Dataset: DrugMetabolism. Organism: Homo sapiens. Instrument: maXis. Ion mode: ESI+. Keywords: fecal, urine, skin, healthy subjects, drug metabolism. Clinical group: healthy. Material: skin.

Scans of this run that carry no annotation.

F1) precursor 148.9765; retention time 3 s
moderate (10–30 %): m/z 106.0335
intense (> 30 %): m/z 105.0301

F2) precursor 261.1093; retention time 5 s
faint (≤ 10 %): m/z 143.1046 / 203.0179 / 208.1159 / 215.0144 / 223.0603
intense (> 30 %): m/z 261.1096

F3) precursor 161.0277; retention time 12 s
faint (≤ 10 %): m/z 84.9545 / 85.0088 / 106.9981 / 115.0169 / 125.9604 / 132.0231 / 132.9996 / 134.0348 / 135.0266 / 137.0330 / 146.0016
moderate (10–30 %): m/z 133.0390 / 141.0292 / 143.0262 / 151.0003 / 151.0124
intense (> 30 %): m/z 161.0276

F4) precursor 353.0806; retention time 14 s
faint (≤ 10 %): m/z 174.9322 / 175.0327 / 175.0553 / 181.0263 / 204.0522 / 219.0228 / 233.0514 / 251.0542 / 305.0724
moderate (10–30 %): m/z 170.9652 / 264.0743 / 272.0605
intense (> 30 %): m/z 173.0422 / 203.0510

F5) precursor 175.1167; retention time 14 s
faint (≤ 10 %): m/z 83.0446 / 98.0529 / 113.0648 / 115.0311 / 117.0677 / 118.0045 / 127.0205 / 128.0789 / 128.9469 / 130.9978 / 133.0305 / 133.0453 / 137.9957 / 145.0427 / 147.0466 / 147.9868 / 150.0289 / 173.0368
moderate (10–30 %): m/z 116.0678 / 118.0820 / 130.0944 / 158.0858 / 159.0751
intense (> 30 %): m/z 175.1162

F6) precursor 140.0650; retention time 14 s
faint (≤ 10 %): m/z 93.0382 / 95.0541 / 96.0711 / 122.0405 / 128.0171 / 137.0224
intense (> 30 %): m/z 121.0358 / 140.0649

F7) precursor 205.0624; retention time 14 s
faint (≤ 10 %): m/z 98.0551 / 114.0219 / 114.9970 / 116.9818 / 118.0876 / 128.0206 / 128.0684 / 130.0438 / 132.0192 / 136.0229 / 138.0616 / 142.0492 / 142.0903 / 143.0075 / 144.0171 / 155.0306 / 157.0215 / 158.1024 / 162.0284 / 169.9872 / 176.0311 / 183.0487 / 185.0288 / 188.0814 / 192.0513
intense (> 30 %): m/z 203.0515 / 205.0630

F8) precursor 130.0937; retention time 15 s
faint (≤ 10 %): m/z 84.0750
moderate (10–30 %): m/z 84.0380
intense (> 30 %): m/z 112.0829 / 130.0933

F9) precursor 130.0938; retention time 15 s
faint (≤ 10 %): m/z 127.0033
moderate (10–30 %): m/z 84.0394
intense (> 30 %): m/z 112.0829 / 130.0935

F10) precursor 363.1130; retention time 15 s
faint (≤ 10 %): m/z 148.0403 / 166.0640 / 173.0295 / 182.0523 / 184.0361 / 193.0494 / 194.0372 / 215.0376 / 221.0576 / 275.0600 / 282.0913 / 284.0310 / 290.0767 / 293.0766 / 305.0715 / 347.0933
moderate (10–30 %): m/z 85.0236 / 145.0474 / 165.0507 / 182.0782 / 183.0514 / 191.0372 / 192.0543 / 209.0446 / 245.0518 / 263.0583 / 264.0706 / 265.0794 / 274.0758 / 281.0709 / 361.1108
intense (> 30 %): m/z 185.0412 / 200.0450 / 203.0512 / 272.0650 / 273.0798

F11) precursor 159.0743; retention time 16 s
faint (≤ 10 %): m/z 86.0304 / 98.0090 / 102.0589 / 112.9660 / 114.0473 / 115.0150 / 115.0832 / 117.9421 / 126.0896 / 127.0449 / 130.9740 / 137.0189 / 140.9814 / 145.0207 / 151.0415 / 151.9761
moderate (10–30 %): m/z 113.0660
intense (> 30 %): m/z 159.0744

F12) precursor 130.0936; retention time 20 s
faint (≤ 10 %): m/z 86.0922 / 113.0840
intense (> 30 %): m/z 84.0396 / 112.0834 / 130.0946
